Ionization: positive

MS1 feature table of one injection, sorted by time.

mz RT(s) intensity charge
139.992 536 2.0e1 -
112.522 537 9.1e0 -
143.962 538 1.0e1 -
410.172 539 2.1e1 -
128.956 540 4.2e1 -
369.181 540 2.2e1 -
111.527 540 8.0e0 -
182.986 540 2.2e1 -
201.011 541 2.6e1 -
121.070 541 5.7e1 -
102.095 542 2.8e1 -
790.382 542 4.7e1 -
159.972 542 1.3e1 -
111.987 542 1.3e1 -
115.971 542 1.1e1 -
221.055 542 9.1e0 -
110.021 543 2.5e1 -
111.524 543 1.5e1 -
121.067 543 4.8e1 -
113.022 543 1.1e1 -
158.005 544 8.9e0 -
474.253 544 5.6e1 -
142.968 544 8.1e0 -
475.263 545 2.2e1 -
185.991 545 1.2e1 -
389.199 545 3.5e1 -
258.895 545 1.6e1 -
127.045 545 8.1e0 -
201.016 546 2.0e1 -
795.355 546 1.4e1 -
366.056 546 9.1e0 -
426.134 547 8.1e0 -
112.963 547 1.2e1 -
186.966 548 2.7e1 -
369.174 548 1.8e1 -
101.073 548 1.0e1 -
111.986 549 2.0e1 -
140.995 549 8.8e0 -
419.243 550 4.5e1 -
113.016 550 8.0e0 -
155.003 551 2.8e1 -
182.988 551 2.7e1 -
267.123 551 3.8e1 -
159.975 551 8.5e0 -
102.093 552 2.4e1 -
100.510 553 2.4e1 -
475.257 553 1.5e1 -
112.965 553 1.2e1 -
112.522 554 9.1e0 -
467.229 555 1.6e1 -
115.965 555 1.2e1 -
795.347 555 8.1e0 -
111.982 555 1.7e1 -
147.074 555 8.1e0 -
433.246 556 4.7e1 -
267.129 556 3.0e1 -
143.964 556 1.8e1 -
155.001 557 2.3e1 -
140.994 558 1.1e1 -
288.296 559 1.4e1 -
486.090 559 8.9e0 -
201.014 560 2.2e1 -
110.022 561 3.1e1 -
115.971 561 1.7e1 -
182.992 563 3.3e1 -
101.074 563 9.1e0 -
184.992 564 1.8e1 -
432.262 564 1.1e1 -
201.013 564 2.2e1 -
111.523 565 1.5e1 -
111.983 565 1.5e1 -
433.256 566 1.7e1 -
140.997 566 9.0e0 -
114.971 566 9.1e0 -
112.522 567 1.4e1 -
185.987 568 1.1e1 -
182.983 569 2.6e1 -
139.989 569 2.3e1 -
172.002 570 9.1e0 -
142.970 570 1.1e1 -
158.009 571 1.4e1 -
182.987 572 2.8e1 -
186.969 572 3.3e1 -
117.961 572 1.2e1 -
113.021 572 1.0e1 -
155.002 573 3.1e1 -
241.893 574 1.5e1 -
130.973 574 3.2e1 -
433.246 574 2.0e1 -
139.964 575 9.1e0 -
115.970 576 1.9e1 -
111.987 576 1.2e1 -
182.991 577 2.9e1 -
143.967 577 1.6e1 -
184.989 577 1.4e1 -
130.012 577 8.1e0 -
275.223 579 1.4e1 -
102.094 579 1.9e1 -
182.988 582 2.7e1 -
101.074 582 1.0e1 -
143.963 582 1.8e1 -
111.987 584 1.6e1 -
117.963 584 1.0e1 -
201.014 584 2.7e1 -
139.993 585 2.9e1 -
143.960 587 1.4e1 -
113.019 588 1.1e1 -
117.966 589 1.0e1 -
112.979 590 8.0e0 -
130.972 590 2.6e1 -
102.092 590 1.3e1 -
130.969 591 2.6e1 -
139.989 591 2.6e1 -
201.010 591 2.2e1 -
111.984 591 1.5e1 -
159.976 591 1.0e1 -
100.512 592 2.3e1 -
183.088 592 3.1e1 -
115.970 593 2.0e1 -
102.132 593 8.1e0 -
186.963 594 3.4e1 -
128.953 594 2.9e1 -
201.016 595 2.3e1 -
114.974 595 8.1e0 -
446.259 595 3.7e1 1
461.269 595 1.1e1 -
145.957 596 1.0e1 -
415.223 596 5.0e1 -
112.965 596 1.4e1 -
102.096 596 1.2e1 -
112.516 597 8.0e0 -
169.982 597 1.3e1 -
460.280 598 3.6e1 -
130.973 598 2.6e1 -
201.007 598 1.9e1 -
155.001 599 3.1e1 -
102.092 599 1.1e1 -
186.966 600 2.7e1 -
111.524 600 2.2e1 -
183.084 601 2.6e1 -
139.996 601 2.2e1 -
241.887 602 1.7e1 -
337.241 602 2.5e1 -
111.984 602 1.6e1 -
182.991 603 2.2e1 -
191.185 604 1.3e1 -
201.018 604 2.0e1 -
143.967 605 1.5e1 -
155.000 606 2.7e1 -
139.991 606 2.0e1 -
184.991 606 1.9e1 -
347.301 607 1.0e1 -
102.096 607 1.5e1 -
297.246 608 1.4e1 -
209.196 608 8.1e0 -
100.513 608 2.2e1 -
460.273 609 3.6e1 -
110.024 609 2.6e1 -
704.850 609 1.6e1 -
696.407 609 2.0e1 -
358.172 609 8.1e0 -
191.182 610 1.7e1 -
516.323 610 1.2e1 -
113.018 610 9.9e0 -
830.225 610 9.1e0 -
285.130 610 8.1e0 -
346.304 610 5.4e1 -
201.009 610 2.3e1 -
695.408 611 5.7e1 -
335.260 611 5.1e1 -
733.300 611 1.4e1 -
143.965 611 1.3e1 -
461.280 611 1.3e1 -
708.431 611 9.1e0 -
700.361 612 5.5e1 1
158.967 612 5.2e1 1
368.154 612 4.6e1 -
706.338 612 1.8e1 1
575.280 612 1.1e1 -
101.069 612 8.1e0 -
515.327 612 3.0e1 -
678.388 612 2.0e1 -
660.378 613 4.5e1 -
360.321 613 3.0e1 -
704.328 613 2.2e1 -
499.322 613 1.1e1 -
571.253 613 1.7e1 -
678.375 613 1.6e1 -
728.298 613 1.1e1 -
100.011 613 8.1e0 -
615.302 614 1.4e1 -
285.126 614 8.1e0 -
446.260 614 1.8e1 -
705.847 614 1.7e1 -
141.001 614 1.3e1 -
113.019 615 1.1e1 -
182.988 615 2.4e1 -
135.122 615 1.8e1 -
390.334 615 1.4e1 -
112.520 615 1.2e1 -
